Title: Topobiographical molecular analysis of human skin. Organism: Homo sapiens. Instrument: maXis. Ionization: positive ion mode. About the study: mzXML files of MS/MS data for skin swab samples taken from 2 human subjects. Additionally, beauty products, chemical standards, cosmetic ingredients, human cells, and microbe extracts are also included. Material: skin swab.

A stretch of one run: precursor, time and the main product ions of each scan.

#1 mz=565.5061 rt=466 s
|| Ion m/z || Relative ||
|| 247.240 || 28 ||
|| 265.252 || 100 ||
|| 266.255 || 17 ||
|| 283.262 || 51 ||
|| 284.264 || 10 ||
|| 309.275 || 8 ||
|| 529.497 || 13 ||
|| 530.501 || 7 ||
|| 547.505 || 16 ||
|| 548.508 || 10 ||

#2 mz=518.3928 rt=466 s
|| Ion m/z || Relative ||
|| 109.100 || 10 ||
|| 227.127 || 65 ||
|| 228.131 || 11 ||
|| 245.136 || 75 ||
|| 309.278 || 27 ||
|| 310.282 || 14 ||
|| 313.272 || 100 ||
|| 314.275 || 17 ||
|| 483.366 || 95 ||
|| 484.368 || 31 ||

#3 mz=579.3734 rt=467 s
|| Ion m/z || Relative ||
|| 106.035 || 81 ||
|| 177.090 || 71 ||
|| 189.207 || 74 ||
|| 221.150 || 74 ||
|| 251.178 || 81 ||
|| 341.160 || 77 ||
|| 353.723 || 71 ||
|| 423.235 || 100 ||
|| 540.664 || 74 ||
|| 577.372 || 94 ||

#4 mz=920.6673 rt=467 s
|| Ion m/z || Relative ||
|| 247.932 || 53 ||
|| 321.925 || 55 ||
|| 433.942 || 41 ||
|| 453.950 || 47 ||
|| 523.360 || 36 ||
|| 565.963 || 90 ||
|| 657.970 || 39 ||
|| 677.974 || 100 ||
|| 789.989 || 94 ||
|| 791.001 || 52 ||

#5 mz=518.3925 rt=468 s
|| Ion m/z || Relative ||
|| 189.111 || 11 ||
|| 227.127 || 89 ||
|| 228.131 || 11 ||
|| 243.121 || 27 ||
|| 245.137 || 100 ||
|| 313.273 || 91 ||
|| 314.274 || 28 ||
|| 481.349 || 18 ||
|| 483.367 || 64 ||
|| 484.372 || 14 ||

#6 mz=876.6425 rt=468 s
|| Ion m/z || Relative ||
|| 117.088 || 75 ||
|| 133.083 || 54 ||
|| 134.092 || 58 ||
|| 293.185 || 56 ||
|| 313.310 || 54 ||
|| 465.318 || 69 ||
|| 523.348 || 60 ||
|| 758.194 || 50 ||
|| 859.639 || 100 ||
|| 874.562 || 71 ||

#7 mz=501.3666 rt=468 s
|| Ion m/z || Relative ||
|| 189.114 || 11 ||
|| 227.127 || 68 ||
|| 245.139 || 88 ||
|| 246.144 || 16 ||
|| 313.273 || 100 ||
|| 314.276 || 22 ||
|| 481.353 || 17 ||
|| 482.356 || 9 ||
|| 483.367 || 39 ||
|| 484.373 || 13 ||

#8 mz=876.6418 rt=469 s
|| Ion m/z || Relative ||
|| 105.075 || 37 ||
|| 133.085 || 66 ||
|| 177.110 || 81 ||
|| 263.082 || 47 ||
|| 357.348 || 37 ||
|| 507.381 || 37 ||
|| 523.355 || 49 ||
|| 524.360 || 39 ||
|| 529.347 || 39 ||
|| 859.623 || 100 ||

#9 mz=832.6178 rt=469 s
|| Ion m/z || Relative ||
|| 133.083 || 32 ||
|| 177.116 || 30 ||
|| 230.019 || 20 ||
|| 269.721 || 24 ||
|| 357.340 || 30 ||
|| 521.341 || 100 ||
|| 523.363 || 49 ||
|| 815.604 || 46 ||
|| 817.611 || 24 ||
|| 829.548 || 26 ||

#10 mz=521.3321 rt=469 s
|| Ion m/z || Relative ||
|| 125.095 || 17 ||
|| 227.127 || 80 ||
|| 228.130 || 13 ||
|| 245.137 || 33 ||
|| 246.139 || 13 ||
|| 313.273 || 56 ||
|| 314.278 || 14 ||
|| 483.364 || 100 ||
|| 484.369 || 68 ||
|| 485.372 || 28 ||

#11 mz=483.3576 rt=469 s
|| Ion m/z || Relative ||
|| 189.110 || 48 ||
|| 227.125 || 100 ||
|| 239.237 || 30 ||
|| 372.098 || 17 ||
|| 427.359 || 23 ||
|| 435.361 || 22 ||
|| 449.355 || 17 ||
|| 463.394 || 21 ||
|| 480.379 || 20 ||
|| 481.357 || 35 ||

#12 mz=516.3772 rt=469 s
|| Ion m/z || Relative ||
|| 171.101 || 8 ||
|| 227.127 || 56 ||
|| 228.131 || 10 ||
|| 243.121 || 13 ||
|| 245.138 || 43 ||
|| 313.273 || 52 ||
|| 314.273 || 8 ||
|| 481.350 || 21 ||
|| 483.367 || 100 ||
|| 484.371 || 33 ||

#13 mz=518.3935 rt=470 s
|| Ion m/z || Relative ||
|| 125.096 || 8 ||
|| 227.127 || 50 ||
|| 228.131 || 8 ||
|| 245.138 || 43 ||
|| 246.138 || 5 ||
|| 313.273 || 27 ||
|| 314.275 || 8 ||
|| 483.368 || 100 ||
|| 484.370 || 23 ||
|| 485.375 || 7 ||

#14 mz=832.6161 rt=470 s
|| Ion m/z || Relative ||
|| 161.112 || 40 ||
|| 227.126 || 39 ||
|| 327.204 || 33 ||
|| 407.206 || 35 ||
|| 519.340 || 39 ||
|| 523.362 || 100 ||
|| 554.304 || 39 ||
|| 815.618 || 90 ||
|| 816.604 || 44 ||
|| 830.543 || 34 ||

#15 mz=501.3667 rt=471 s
|| Ion m/z || Relative ||
|| 105.069 || 7 ||
|| 171.105 || 9 ||
|| 227.127 || 45 ||
|| 245.137 || 33 ||
|| 313.273 || 31 ||
|| 314.274 || 9 ||
|| 483.365 || 100 ||
|| 484.369 || 36 ||
|| 485.364 || 9 ||
|| 499.384 || 8 ||

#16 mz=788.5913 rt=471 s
|| Ion m/z || Relative ||
|| 133.084 || 36 ||
|| 177.111 || 23 ||
|| 309.189 || 19 ||
|| 357.332 || 35 ||
|| 365.134 || 24 ||
|| 755.523 || 22 ||
|| 771.583 || 100 ||
|| 772.584 || 59 ||
|| 773.593 || 35 ||
|| 774.598 || 18 ||

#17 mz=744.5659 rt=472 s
|| Ion m/z || Relative ||
|| 95.084 || 24 ||
|| 141.161 || 16 ||
|| 190.103 || 15 ||
|| 309.192 || 25 ||
|| 311.294 || 16 ||
|| 419.380 || 15 ||
|| 437.333 || 17 ||
|| 727.559 || 100 ||
|| 728.567 || 47 ||
|| 729.567 || 19 ||

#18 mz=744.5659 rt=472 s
|| Ion m/z || Relative ||
|| 133.085 || 18 ||
|| 177.112 || 18 ||
|| 221.137 || 20 ||
|| 265.163 || 17 ||
|| 313.310 || 35 ||
|| 353.208 || 14 ||
|| 433.304 || 12 ||
|| 727.556 || 100 ||
|| 728.557 || 64 ||
|| 729.558 || 15 ||

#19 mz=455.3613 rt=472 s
|| Ion m/z || Relative ||
|| 133.058 || 57 ||
|| 133.103 || 77 ||
|| 165.088 || 57 ||
|| 173.155 || 57 ||
|| 246.150 || 57 ||
|| 261.125 || 57 ||
|| 287.230 || 62 ||
|| 303.293 || 60 ||
|| 313.275 || 100 ||
|| 421.341 || 85 ||

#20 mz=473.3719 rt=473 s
|| Ion m/z || Relative ||
|| 97.099 || 7 ||
|| 123.116 || 6 ||
|| 217.143 || 14 ||
|| 218.148 || 8 ||
|| 239.235 || 18 ||
|| 313.273 || 34 ||
|| 314.277 || 10 ||
|| 455.373 || 100 ||
|| 456.372 || 34 ||
|| 457.378 || 9 ||

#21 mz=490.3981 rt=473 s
|| Ion m/z || Relative ||
|| 124.076 || 5 ||
|| 217.143 || 26 ||
|| 218.145 || 7 ||
|| 239.236 || 15 ||
|| 313.273 || 16 ||
|| 314.273 || 7 ||
|| 419.234 || 7 ||
|| 455.371 || 100 ||
|| 456.378 || 22 ||
|| 457.376 || 20 ||

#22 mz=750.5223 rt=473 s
|| Ion m/z || Relative ||
|| 109.101 || 27 ||
|| 145.061 || 24 ||
|| 227.058 || 24 ||
|| 285.095 || 24 ||
|| 302.179 || 24 ||
|| 345.167 || 26 ||
|| 729.555 || 32 ||
|| 730.564 || 30 ||
|| 746.590 || 100 ||
|| 747.593 || 43 ||

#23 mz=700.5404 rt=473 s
|| Ion m/z || Relative ||
|| 133.085 || 15 ||
|| 163.074 || 14 ||
|| 177.111 || 25 ||
|| 309.190 || 13 ||
|| 313.310 || 15 ||
|| 337.102 || 14 ||
|| 357.335 || 12 ||
|| 459.274 || 15 ||
|| 683.531 || 100 ||
|| 684.535 || 32 ||

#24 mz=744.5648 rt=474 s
|| Ion m/z || Relative ||
|| 177.113 || 28 ||
|| 265.167 || 36 ||
|| 283.171 || 31 ||
|| 309.186 || 26 ||
|| 313.314 || 36 ||
|| 411.914 || 20 ||
|| 449.324 || 22 ||
|| 483.372 || 24 ||
|| 727.552 || 100 ||
|| 728.558 || 37 ||

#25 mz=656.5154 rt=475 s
|| Ion m/z || Relative ||
|| 133.086 || 25 ||
|| 222.133 || 7 ||
|| 265.163 || 10 ||
|| 309.191 || 7 ||
|| 313.310 || 14 ||
|| 415.253 || 11 ||
|| 639.502 || 100 ||
|| 640.506 || 46 ||
|| 641.506 || 11 ||
|| 653.465 || 9 ||

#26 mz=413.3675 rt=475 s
|| Ion m/z || Relative ||
|| 107.084 || 26 ||
|| 159.117 || 22 ||
|| 189.161 || 15 ||
|| 261.257 || 13 ||
|| 287.268 || 12 ||
|| 395.366 || 100 ||
|| 396.363 || 44 ||
|| 411.299 || 12 ||
|| 411.328 || 13 ||
|| 411.357 || 13 ||

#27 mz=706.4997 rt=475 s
|| Ion m/z || Relative ||
|| 159.114 || 13 ||
|| 283.258 || 12 ||
|| 365.137 || 100 ||
|| 366.140 || 26 ||
|| 385.217 || 13 ||
|| 675.450 || 19 ||
|| 686.538 || 14 ||
|| 702.557 || 24 ||
|| 703.563 || 18 ||
|| 704.464 || 22 ||

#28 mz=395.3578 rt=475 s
|| Ion m/z || Relative ||
|| 103.053 || 45 ||
|| 105.071 || 40 ||
|| 117.071 || 45 ||
|| 119.084 || 100 ||
|| 145.101 || 48 ||
|| 161.128 || 43 ||
|| 175.146 || 73 ||
|| 201.163 || 42 ||
|| 215.180 || 57 ||
|| 283.237 || 48 ||

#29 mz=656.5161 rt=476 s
|| Ion m/z || Relative ||
|| 133.086 || 18 ||
|| 177.111 || 14 ||
|| 221.137 || 8 ||
|| 225.255 || 5 ||
|| 313.309 || 16 ||
|| 357.338 || 11 ||
|| 415.252 || 8 ||
|| 639.503 || 100 ||
|| 640.506 || 41 ||
|| 641.508 || 10 ||

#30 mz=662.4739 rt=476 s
|| Ion m/z || Relative ||
|| 116.974 || 45 ||
|| 123.081 || 45 ||
|| 192.183 || 45 ||
|| 311.291 || 45 ||
|| 327.223 || 100 ||
|| 337.112 || 51 ||
|| 433.354 || 60 ||
|| 658.526 || 49 ||
|| 659.538 || 60 ||
|| 660.545 || 49 ||

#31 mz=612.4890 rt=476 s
|| Ion m/z || Relative ||
|| 133.085 || 13 ||
|| 177.112 || 16 ||
|| 221.135 || 13 ||
|| 313.306 || 12 ||
|| 357.333 || 16 ||
|| 371.224 || 15 ||
|| 413.377 || 11 ||
|| 595.477 || 100 ||
|| 596.479 || 30 ||
|| 597.485 || 18 ||

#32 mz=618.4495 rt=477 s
|| Ion m/z || Relative ||
|| 151.146 || 55 ||
|| 239.224 || 55 ||
|| 298.179 || 57 ||
|| 317.171 || 62 ||
|| 412.354 || 60 ||
|| 485.691 || 62 ||
|| 597.460 || 57 ||
|| 614.522 || 69 ||
|| 615.512 || 100 ||
|| 616.546 || 100 ||

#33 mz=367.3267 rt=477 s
|| Ion m/z || Relative ||
|| 109.100 || 5 ||
|| 117.069 || 6 ||
|| 129.069 || 6 ||
|| 145.099 || 11 ||
|| 146.106 || 4 ||
|| 159.116 || 16 ||
|| 162.133 || 5 ||
|| 247.241 || 6 ||
|| 261.259 || 6 ||
|| 365.134 || 100 ||

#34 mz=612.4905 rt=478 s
|| Ion m/z || Relative ||
|| 133.084 || 6 ||
|| 177.113 || 15 ||
|| 221.140 || 8 ||
|| 313.309 || 13 ||
|| 327.195 || 6 ||
|| 357.334 || 8 ||
|| 371.227 || 18 ||
|| 551.453 || 7 ||
|| 595.477 || 100 ||
|| 596.482 || 46 ||

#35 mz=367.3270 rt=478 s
|| Ion m/z || Relative ||
|| 105.069 || 6 ||
|| 111.114 || 6 ||
|| 133.099 || 9 ||
|| 138.135 || 6 ||
|| 145.100 || 19 ||
|| 147.116 || 8 ||
|| 160.117 || 6 ||
|| 201.163 || 7 ||
|| 255.214 || 10 ||
|| 365.134 || 100 ||

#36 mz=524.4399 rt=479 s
|| Ion m/z || Relative ||
|| 133.086 || 11 ||
|| 177.111 || 10 ||
|| 221.138 || 3 ||
|| 239.149 || 3 ||
|| 283.174 || 19 ||
|| 313.309 || 8 ||
|| 357.335 || 7 ||
|| 507.424 || 100 ||
|| 508.429 || 31 ||
|| 509.429 || 7 ||

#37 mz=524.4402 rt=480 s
|| Ion m/z || Relative ||
|| 133.086 || 10 ||
|| 177.112 || 10 ||
|| 221.138 || 3 ||
|| 283.174 || 13 ||
|| 284.180 || 3 ||
|| 313.309 || 6 ||
|| 357.335 || 3 ||
|| 507.425 || 100 ||
|| 508.427 || 28 ||
|| 509.430 || 5 ||

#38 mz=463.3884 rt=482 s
|| Ion m/z || Relative ||
|| 117.088 || 15 ||
|| 125.132 || 16 ||
|| 127.147 || 15 ||
|| 133.084 || 45 ||
|| 177.110 || 14 ||
|| 239.148 || 100 ||
|| 269.281 || 18 ||
|| 313.308 || 14 ||
|| 314.318 || 16 ||
|| 427.353 || 24 ||

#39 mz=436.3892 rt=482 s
|| Ion m/z || Relative ||
|| 133.085 || 13 ||
|| 151.094 || 2 ||
|| 177.113 || 9 ||
|| 195.122 || 30 ||
|| 196.127 || 2 ||
|| 269.284 || 2 ||
|| 313.306 || 6 ||
|| 419.373 || 100 ||
|| 420.376 || 26 ||
|| 421.377 || 4 ||

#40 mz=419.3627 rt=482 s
|| Ion m/z || Relative ||
|| 111.118 || 21 ||
|| 127.145 || 16 ||
|| 133.087 || 42 ||
|| 155.171 || 17 ||
|| 177.112 || 28 ||
|| 183.206 || 12 ||
|| 195.121 || 100 ||
|| 225.253 || 41 ||
|| 269.285 || 12 ||
|| 313.316 || 23 ||

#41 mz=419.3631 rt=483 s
|| Ion m/z || Relative ||
|| 119.091 || 12 ||
|| 133.086 || 45 ||
|| 151.096 || 25 ||
|| 177.111 || 40 ||
|| 183.217 || 15 ||
|| 195.121 || 100 ||
|| 225.256 || 16 ||
|| 269.284 || 12 ||
|| 303.223 || 14 ||
|| 313.311 || 12 ||

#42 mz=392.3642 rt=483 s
|| Ion m/z || Relative ||
|| 107.070 || 3 ||
|| 133.085 || 27 ||
|| 134.090 || 3 ||
|| 141.162 || 3 ||
|| 151.096 || 100 ||
|| 152.100 || 5 ||
|| 313.311 || 5 ||
|| 375.346 || 90 ||
|| 376.349 || 25 ||
|| 377.350 || 4 ||

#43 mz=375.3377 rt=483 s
|| Ion m/z || Relative ||
|| 133.086 || 24 ||
|| 151.096 || 100 ||
|| 152.097 || 8 ||
|| 155.179 || 9 ||
|| 156.186 || 9 ||
|| 175.987 || 10 ||
|| 313.309 || 8 ||
|| 332.316 || 6 ||
|| 352.210 || 6 ||
|| 375.338 || 18 ||

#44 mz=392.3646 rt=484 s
|| Ion m/z || Relative ||
|| 133.085 || 22 ||
|| 134.088 || 3 ||
|| 151.096 || 100 ||
|| 152.098 || 9 ||
|| 169.193 || 5 ||
|| 225.257 || 4 ||
|| 313.310 || 4 ||
|| 375.346 || 86 ||
|| 376.348 || 28 ||
|| 377.352 || 5 ||

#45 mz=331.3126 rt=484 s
|| Ion m/z || Relative ||
|| 105.034 || 20 ||
|| 106.038 || 7 ||
|| 107.070 || 22 ||
|| 108.071 || 7 ||
|| 149.059 || 100 ||
|| 150.064 || 10 ||
|| 182.000 || 6 ||
|| 263.179 || 7 ||
|| 279.150 || 6 ||
|| 293.903 || 6 ||

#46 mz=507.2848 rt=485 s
|| Ion m/z || Relative ||
|| 193.116 || 8 ||
|| 227.127 || 9 ||
|| 239.230 || 13 ||
|| 288.799 || 10 ||
|| 317.236 || 9 ||
|| 427.339 || 100 ||
|| 428.342 || 33 ||
|| 429.347 || 9 ||
|| 505.349 || 19 ||
|| 505.388 || 10 ||

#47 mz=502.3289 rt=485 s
|| Ion m/z || Relative ||
|| 177.115 || 9 ||
|| 405.357 || 100 ||
|| 406.357 || 32 ||
|| 422.381 || 14 ||
|| 429.277 || 10 ||
|| 459.323 || 27 ||
|| 460.322 || 12 ||
|| 465.356 || 19 ||
|| 466.357 || 20 ||
|| 467.370 || 10 ||

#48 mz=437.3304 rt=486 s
|| Ion m/z || Relative ||
|| 105.070 || 62 ||
|| 145.100 || 54 ||
|| 213.124 || 65 ||
|| 241.159 || 44 ||
|| 265.176 || 44 ||
|| 299.204 || 43 ||
|| 391.339 || 46 ||
|| 419.369 || 100 ||
|| 420.381 || 48 ||
|| 428.760 || 46 ||

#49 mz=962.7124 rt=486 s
|| Ion m/z || Relative ||
|| 115.113 || 97 ||
|| 231.194 || 100 ||
|| 286.022 || 73 ||
|| 347.284 || 80 ||
|| 499.378 || 77 ||
|| 501.335 || 77 ||
|| 613.423 || 77 ||
|| 945.708 || 83 ||
|| 959.525 || 90 ||
|| 959.636 || 100 ||

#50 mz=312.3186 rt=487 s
|| Ion m/z || Relative ||
|| 109.103 || 25 ||
|| 125.096 || 21 ||
|| 135.042 || 24 ||
|| 142.076 || 25 ||
|| 149.059 || 100 ||
|| 172.128 || 22 ||
|| 240.145 || 33 ||
|| 257.191 || 25 ||
|| 288.066 || 23 ||
|| 310.307 || 33 ||

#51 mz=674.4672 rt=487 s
|| Ion m/z || Relative ||
|| 213.109 || 93 ||
|| 227.127 || 50 ||
|| 383.206 || 100 ||
|| 384.209 || 61 ||
|| 401.215 || 72 ||
|| 469.348 || 41 ||
|| 483.367 || 47 ||
|| 484.365 || 27 ||
|| 639.446 || 80 ||
|| 640.451 || 47 ||

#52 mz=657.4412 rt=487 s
|| Ion m/z || Relative ||
|| 213.110 || 53 ||
|| 227.128 || 60 ||
|| 245.137 || 21 ||
|| 383.206 || 100 ||
|| 401.217 || 81 ||
|| 402.221 || 23 ||
|| 469.350 || 56 ||
|| 483.366 || 37 ||
|| 639.442 || 39 ||
|| 640.444 || 28 ||

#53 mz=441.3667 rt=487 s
|| Ion m/z || Relative ||
|| 95.086 || 3 ||
|| 107.085 || 5 ||
|| 121.101 || 3 ||
|| 133.099 || 4 ||
|| 135.114 || 4 ||
|| 149.094 || 5 ||
|| 163.114 || 3 ||
|| 165.125 || 3 ||
|| 189.162 || 3 ||
|| 441.371 || 100 ||

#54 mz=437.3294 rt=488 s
|| Ion m/z || Relative ||
|| 111.121 || 40 ||
|| 123.114 || 60 ||
|| 133.103 || 45 ||
|| 137.133 || 74 ||
|| 161.134 || 60 ||
|| 164.998 || 43 ||
|| 215.183 || 40 ||
|| 235.240 || 43 ||
|| 419.372 || 62 ||
|| 437.334 || 100 ||

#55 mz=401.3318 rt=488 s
|| Ion m/z || Relative ||
|| 91.053 || 20 ||
|| 126.039 || 21 ||
|| 131.086 || 26 ||
|| 142.076 || 21 ||
|| 147.113 || 25 ||
|| 157.091 || 24 ||
|| 269.225 || 26 ||
|| 291.267 || 100 ||
|| 292.268 || 35 ||
|| 383.334 || 44 ||

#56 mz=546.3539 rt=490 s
|| Ion m/z || Relative ||
|| 133.063 || 9 ||
|| 142.997 || 9 ||
|| 337.105 || 12 ||
|| 449.380 || 100 ||
|| 450.385 || 36 ||
|| 466.406 || 34 ||
|| 467.350 || 9 ||
|| 467.415 || 18 ||
|| 512.419 || 10 ||
|| 528.389 || 10 ||

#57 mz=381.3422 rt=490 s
|| Ion m/z || Relative ||
|| 131.084 || 100 ||
|| 133.101 || 76 ||
|| 143.088 || 58 ||
|| 145.101 || 92 ||
|| 159.117 || 68 ||
|| 160.119 || 71 ||
|| 166.170 || 81 ||
|| 199.147 || 63 ||
|| 227.175 || 64 ||
|| 255.210 || 83 ||

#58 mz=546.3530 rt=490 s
|| Ion m/z || Relative ||
|| 179.099 || 7 ||
|| 195.102 || 12 ||
|| 239.151 || 11 ||
|| 440.861 || 8 ||
|| 449.381 || 100 ||
|| 450.387 || 27 ||
|| 466.409 || 62 ||
|| 467.409 || 21 ||
|| 509.384 || 8 ||
|| 512.427 || 9 ||

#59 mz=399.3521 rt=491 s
|| Ion m/z || Relative ||
|| 129.068 || 18 ||
|| 135.115 || 18 ||
|| 159.116 || 23 ||
|| 173.132 || 18 ||
|| 199.148 || 25 ||
|| 215.174 || 27 ||
|| 221.230 || 22 ||
|| 381.349 || 100 ||
|| 382.356 || 34 ||
|| 383.356 || 19 ||

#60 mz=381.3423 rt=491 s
|| Ion m/z || Relative ||
|| 133.101 || 53 ||
|| 145.100 || 84 ||
|| 147.118 || 44 ||
|| 159.116 || 100 ||
|| 161.132 || 53 ||
|| 173.132 || 52 ||
|| 200.155 || 40 ||
|| 201.163 || 40 ||
|| 241.192 || 53 ||
|| 255.208 || 53 ||

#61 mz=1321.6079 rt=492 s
|| Ion m/z || Relative ||
|| 105.032 || 74 ||
|| 201.110 || 56 ||
|| 215.014 || 58 ||
|| 378.209 || 67 ||
|| 604.445 || 65 ||
|| 639.407 || 56 ||
|| 799.418 || 63 ||
|| 945.456 || 65 ||
|| 1317.662 || 77 ||
|| 1317.713 || 100 ||

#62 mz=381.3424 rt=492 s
|| Ion m/z || Relative ||
|| 105.072 || 53 ||
|| 109.101 || 54 ||
|| 133.100 || 79 ||
|| 145.100 || 83 ||
|| 147.114 || 67 ||
|| 159.117 || 100 ||
|| 213.159 || 61 ||
|| 227.178 || 54 ||
|| 261.255 || 65 ||
|| 274.246 || 57 ||

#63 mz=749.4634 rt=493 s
|| Ion m/z || Relative ||
|| 101.098 || 50 ||
|| 137.018 || 59 ||
|| 165.050 || 50 ||
|| 397.238 || 52 ||
|| 417.306 || 52 ||
|| 551.424 || 52 ||
|| 629.441 || 52 ||
|| 712.523 || 75 ||
|| 745.544 || 66 ||
|| 747.468 || 100 ||

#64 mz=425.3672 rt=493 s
|| Ion m/z || Relative ||
|| 95.089 || 50 ||
|| 133.099 || 50 ||
|| 191.176 || 100 ||
|| 203.176 || 56 ||
|| 205.193 || 85 ||
|| 245.223 || 63 ||
|| 341.191 || 54 ||
|| 385.280 || 54 ||
|| 395.228 || 90 ||
|| 407.365 || 86 ||

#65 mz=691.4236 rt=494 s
|| Ion m/z || Relative ||
|| 171.101 || 29 ||
|| 227.127 || 70 ||
|| 397.223 || 71 ||
|| 415.231 || 100 ||
|| 416.233 || 52 ||
|| 471.365 || 44 ||
|| 483.366 || 95 ||
|| 653.457 || 48 ||
|| 654.461 || 33 ||
|| 689.496 || 45 ||

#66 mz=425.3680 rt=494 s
|| Ion m/z || Relative ||
|| 109.101 || 49 ||
|| 133.099 || 75 ||
|| 191.180 || 77 ||
|| 205.192 || 100 ||
|| 217.198 || 62 ||
|| 219.215 || 52 ||
|| 359.206 || 53 ||
|| 377.219 || 47 ||
|| 407.369 || 70 ||
|| 423.324 || 92 ||

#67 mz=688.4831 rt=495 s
|| Ion m/z || Relative ||
|| 125.097 || 23 ||
|| 227.127 || 89 ||
|| 397.220 || 94 ||
|| 415.231 || 100 ||
|| 416.234 || 26 ||
|| 483.367 || 71 ||
|| 484.369 || 21 ||
|| 653.462 || 50 ||
|| 654.466 || 35 ||
|| 671.469 || 19 ||

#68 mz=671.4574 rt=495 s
|| Ion m/z || Relative ||
|| 227.126 || 88 ||
|| 397.221 || 100 ||
|| 398.224 || 19 ||
|| 415.231 || 87 ||
|| 416.236 || 34 ||
|| 483.367 || 67 ||
|| 484.372 || 32 ||
|| 653.460 || 71 ||
|| 654.462 || 43 ||
|| 655.470 || 17 ||

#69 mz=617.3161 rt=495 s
|| Ion m/z || Relative ||
|| 177.112 || 31 ||
|| 232.125 || 32 ||
|| 239.086 || 56 ||
|| 497.376 || 62 ||
|| 606.944 || 100 ||
|| 607.438 || 83 ||
|| 607.942 || 31 ||
|| 609.413 || 52 ||
|| 609.911 || 32 ||
|| 615.452 || 57 ||

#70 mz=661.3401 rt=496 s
|| Ion m/z || Relative ||
|| 195.067 || 31 ||
|| 265.095 || 29 ||
|| 309.130 || 28 ||
|| 365.133 || 43 ||
|| 405.297 || 26 ||
|| 541.410 || 100 ||
|| 542.407 || 32 ||
|| 557.405 || 29 ||
|| 581.407 || 42 ||
|| 659.497 || 39 ||

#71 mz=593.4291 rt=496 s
|| Ion m/z || Relative ||
|| 298.310 || 71 ||
|| 493.412 || 18 ||
|| 510.440 || 63 ||
|| 511.440 || 34 ||
|| 512.437 || 15 ||
|| 515.393 || 100 ||
|| 516.395 || 41 ||
|| 584.926 || 16 ||
|| 585.930 || 24 ||
|| 591.410 || 17 ||

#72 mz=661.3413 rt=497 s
|| Ion m/z || Relative ||
|| 142.939 || 31 ||
|| 195.060 || 19 ||
|| 239.085 || 18 ||
|| 265.102 || 20 ||
|| 537.388 || 18 ||
|| 541.405 || 100 ||
|| 542.410 || 30 ||
|| 557.399 || 22 ||
|| 582.413 || 17 ||
|| 624.453 || 27 ||

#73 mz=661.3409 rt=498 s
|| Ion m/z || Relative ||
|| 142.937 || 33 ||
|| 209.076 || 23 ||
|| 283.114 || 29 ||
|| 385.225 || 24 ||
|| 483.367 || 27 ||
|| 541.406 || 100 ||
|| 542.412 || 58 ||
|| 581.403 || 23 ||
|| 623.446 || 24 ||
|| 626.476 || 27 ||

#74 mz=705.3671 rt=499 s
|| Ion m/z || Relative ||
|| 193.044 || 12 ||
|| 283.109 || 10 ||
|| 309.126 || 20 ||
|| 365.135 || 78 ||
|| 366.144 || 15 ||
|| 585.428 || 100 ||
|| 586.438 || 35 ||
|| 604.454 || 18 ||
|| 605.453 || 14 ||
|| 703.473 || 16 ||

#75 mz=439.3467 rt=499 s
|| Ion m/z || Relative ||
|| 105.074 || 74 ||
|| 109.099 || 87 ||
|| 133.101 || 94 ||
|| 144.095 || 72 ||
|| 147.116 || 85 ||
|| 149.093 || 74 ||
|| 161.132 || 100 ||
|| 163.150 || 72 ||
|| 241.215 || 83 ||
|| 245.193 || 79 ||

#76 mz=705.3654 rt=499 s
|| Ion m/z || Relative ||
|| 239.086 || 15 ||
|| 285.130 || 11 ||
|| 353.151 || 11 ||
|| 365.131 || 47 ||
|| 366.136 || 16 ||
|| 585.434 || 100 ||
|| 586.437 || 37 ||
|| 604.456 || 22 ||
|| 605.443 || 12 ||
|| 617.327 || 11 ||

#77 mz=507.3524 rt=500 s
|| Ion m/z || Relative ||
|| 115.106 || 100 ||
|| 117.094 || 66 ||
|| 190.177 || 74 ||
|| 231.199 || 66 ||
|| 238.226 || 69 ||
|| 247.155 || 74 ||
|| 249.112 || 66 ||
|| 255.231 || 69 ||
|| 271.704 || 74 ||
|| 307.263 || 69 ||

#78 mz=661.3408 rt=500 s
|| Ion m/z || Relative ||
|| 227.126 || 47 ||
|| 245.139 || 32 ||
|| 369.224 || 62 ||
|| 387.237 || 100 ||
|| 388.241 || 32 ||
|| 455.371 || 57 ||
|| 483.365 || 60 ||
|| 541.407 || 28 ||
|| 625.464 || 82 ||
|| 626.465 || 58 ||

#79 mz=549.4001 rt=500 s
|| Ion m/z || Relative ||
|| 125.095 || 27 ||
|| 227.127 || 73 ||
|| 245.137 || 24 ||
|| 511.401 || 91 ||
|| 512.400 || 100 ||
|| 531.430 || 25 ||
|| 539.497 || 30 ||
|| 540.904 || 44 ||
|| 546.433 || 35 ||
|| 547.379 || 26 ||

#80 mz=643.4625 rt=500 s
|| Ion m/z || Relative ||
|| 125.096 || 23 ||
|| 227.128 || 33 ||
|| 245.137 || 26 ||
|| 313.272 || 27 ||
|| 369.226 || 46 ||
|| 387.236 || 100 ||
|| 455.373 || 50 ||
|| 483.366 || 36 ||
|| 625.466 || 81 ||
|| 626.472 || 49 ||

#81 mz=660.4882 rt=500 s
|| Ion m/z || Relative ||
|| 125.097 || 32 ||
|| 227.126 || 45 ||
|| 369.226 || 58 ||
|| 387.238 || 100 ||
|| 455.375 || 26 ||
|| 456.369 || 28 ||
|| 483.364 || 46 ||
|| 625.466 || 83 ||
|| 626.467 || 38 ||
|| 643.478 || 29 ||

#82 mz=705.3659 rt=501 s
|| Ion m/z || Relative ||
|| 125.941 || 22 ||
|| 265.102 || 27 ||
|| 361.265 || 25 ||
|| 365.136 || 90 ||
|| 366.137 || 44 ||
|| 585.432 || 100 ||
|| 586.431 || 66 ||
|| 587.428 || 31 ||
|| 604.443 || 24 ||
|| 703.533 || 21 ||

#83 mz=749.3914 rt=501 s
|| Ion m/z || Relative ||
|| 142.938 || 15 ||
|| 283.116 || 15 ||
|| 363.276 || 23 ||
|| 629.456 || 100 ||
|| 630.464 || 27 ||
|| 631.468 || 23 ||
|| 648.468 || 33 ||
|| 649.477 || 59 ||
|| 650.480 || 23 ||
|| 747.544 || 18 ||

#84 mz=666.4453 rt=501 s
|| Ion m/z || Relative ||
|| 113.091 || 41 ||
|| 123.114 || 42 ||
|| 211.093 || 46 ||
|| 228.140 || 44 ||
|| 239.126 || 46 ||
|| 257.159 || 41 ||
|| 293.174 || 41 ||
|| 328.125 || 41 ||
|| 397.143 || 44 ||
|| 663.482 || 100 ||

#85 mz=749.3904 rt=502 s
|| Ion m/z || Relative ||
|| 143.080 || 16 ||
|| 173.151 || 23 ||
|| 195.060 || 15 ||
|| 629.457 || 100 ||
|| 630.463 || 42 ||
|| 647.456 || 14 ||
|| 648.467 || 26 ||
|| 649.479 || 33 ||
|| 713.518 || 17 ||
|| 747.520 || 14 ||

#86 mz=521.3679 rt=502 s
|| Ion m/z || Relative ||
|| 185.132 || 13 ||
|| 214.153 || 10 ||
|| 218.118 || 10 ||
|| 221.135 || 10 ||
|| 231.191 || 17 ||
|| 243.183 || 10 ||
|| 377.340 || 10 ||
|| 398.249 || 11 ||
|| 484.410 || 11 ||
|| 521.376 || 100 ||

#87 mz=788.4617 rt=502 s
|| Ion m/z || Relative ||
|| 119.086 || 5 ||
|| 292.215 || 5 ||
|| 310.180 || 5 ||
|| 601.461 || 5 ||
|| 673.488 || 6 ||
|| 687.542 || 6 ||
|| 691.160 || 5 ||
|| 691.495 || 100 ||
|| 692.493 || 45 ||
|| 693.503 || 13 ||

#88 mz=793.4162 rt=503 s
|| Ion m/z || Relative ||
|| 353.230 || 28 ||
|| 365.140 || 37 ||
|| 451.313 || 28 ||
|| 673.405 || 33 ||
|| 673.486 || 100 ||
|| 674.489 || 53 ||
|| 675.496 || 25 ||
|| 692.494 || 37 ||
|| 693.507 || 26 ||
|| 694.512 || 31 ||

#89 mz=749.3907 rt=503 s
|| Ion m/z || Relative ||
|| 239.083 || 33 ||
|| 337.101 || 41 ||
|| 629.456 || 100 ||
|| 630.462 || 60 ||
|| 647.471 || 29 ||
|| 648.467 || 62 ||
|| 649.468 || 28 ||
|| 663.464 || 22 ||
|| 746.551 || 23 ||
|| 747.549 || 26 ||

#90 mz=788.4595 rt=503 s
|| Ion m/z || Relative ||
|| 179.067 || 11 ||
|| 179.093 || 12 ||
|| 262.249 || 10 ||
|| 337.107 || 13 ||
|| 673.497 || 16 ||
|| 686.526 || 12 ||
|| 687.548 || 10 ||
|| 691.497 || 100 ||
|| 692.496 || 62 ||
|| 693.510 || 27 ||

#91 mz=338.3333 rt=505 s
|| Ion m/z || Relative ||
|| 121.100 || 24 ||
|| 135.116 || 19 ||
|| 149.131 || 22 ||
|| 170.154 || 30 ||
|| 226.220 || 38 ||
|| 268.267 || 35 ||
|| 303.304 || 44 ||
|| 304.303 || 21 ||
|| 321.313 || 100 ||
|| 322.317 || 25 ||

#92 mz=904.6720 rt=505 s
|| Ion m/z || Relative ||
|| 105.067 || 56 ||
|| 151.112 || 67 ||
|| 397.238 || 100 ||
|| 437.324 || 54 ||
|| 445.407 || 54 ||
|| 465.355 || 56 ||
|| 542.844 || 59 ||
|| 753.128 || 54 ||
|| 887.666 || 72 ||
|| 901.614 || 72 ||

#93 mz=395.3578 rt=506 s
|| Ion m/z || Relative ||
|| 133.099 || 81 ||
|| 143.085 || 50 ||
|| 145.100 || 84 ||
|| 147.117 || 72 ||
|| 159.117 || 100 ||
|| 161.130 || 62 ||
|| 173.131 || 42 ||
|| 201.164 || 49 ||
|| 275.274 || 47 ||
|| 393.297 || 52 ||

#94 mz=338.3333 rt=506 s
|| Ion m/z || Relative ||
|| 97.101 || 53 ||
|| 125.130 || 95 ||
|| 137.132 || 60 ||
|| 156.135 || 53 ||
|| 191.173 || 56 ||
|| 246.016 || 53 ||
|| 257.144 || 77 ||
|| 282.286 || 56 ||
|| 303.299 || 100 ||
|| 321.309 || 86 ||

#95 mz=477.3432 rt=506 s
|| Ion m/z || Relative ||
|| 149.025 || 71 ||
|| 163.151 || 100 ||
|| 173.094 || 66 ||
|| 189.092 || 100 ||
|| 191.008 || 68 ||
|| 205.122 || 66 ||
|| 423.364 || 74 ||
|| 433.330 || 84 ||
|| 440.361 || 82 ||
|| 443.388 || 76 ||

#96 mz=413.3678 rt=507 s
|| Ion m/z || Relative ||
|| 119.085 || 24 ||
|| 123.116 || 18 ||
|| 177.126 || 33 ||
|| 187.148 || 19 ||
|| 201.163 || 30 ||
|| 247.243 || 20 ||
|| 255.207 || 23 ||
|| 395.366 || 100 ||
|| 396.369 || 52 ||
|| 411.360 || 75 ||

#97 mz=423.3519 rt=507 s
|| Ion m/z || Relative ||
|| 105.070 || 29 ||
|| 107.085 || 41 ||
|| 109.100 || 27 ||
|| 121.101 || 28 ||
|| 217.196 || 42 ||
|| 219.173 || 64 ||
|| 259.204 || 30 ||
|| 327.267 || 100 ||
|| 328.273 || 41 ||
|| 339.266 || 31 ||

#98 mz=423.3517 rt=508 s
|| Ion m/z || Relative ||
|| 109.103 || 23 ||
|| 121.100 || 32 ||
|| 133.101 || 28 ||
|| 137.130 || 22 ||
|| 205.193 || 28 ||
|| 219.174 || 36 ||
|| 233.191 || 20 ||
|| 327.266 || 100 ||
|| 328.268 || 26 ||
|| 339.266 || 42 ||

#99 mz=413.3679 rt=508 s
|| Ion m/z || Relative ||
|| 121.098 || 18 ||
|| 139.073 || 15 ||
|| 145.101 || 16 ||
|| 159.119 || 21 ||
|| 161.133 || 16 ||
|| 173.129 || 23 ||
|| 247.239 || 21 ||
|| 395.364 || 100 ||
|| 396.371 || 49 ||
|| 411.359 || 19 ||

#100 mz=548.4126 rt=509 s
|| Ion m/z || Relative ||
|| 115.110 || 22 ||
|| 172.827 || 8 ||
|| 173.151 || 12 ||
|| 277.215 || 8 ||
|| 295.223 || 18 ||
|| 301.215 || 10 ||
|| 539.912 || 100 ||
|| 540.416 || 27 ||
|| 542.389 || 25 ||
|| 542.892 || 19 ||
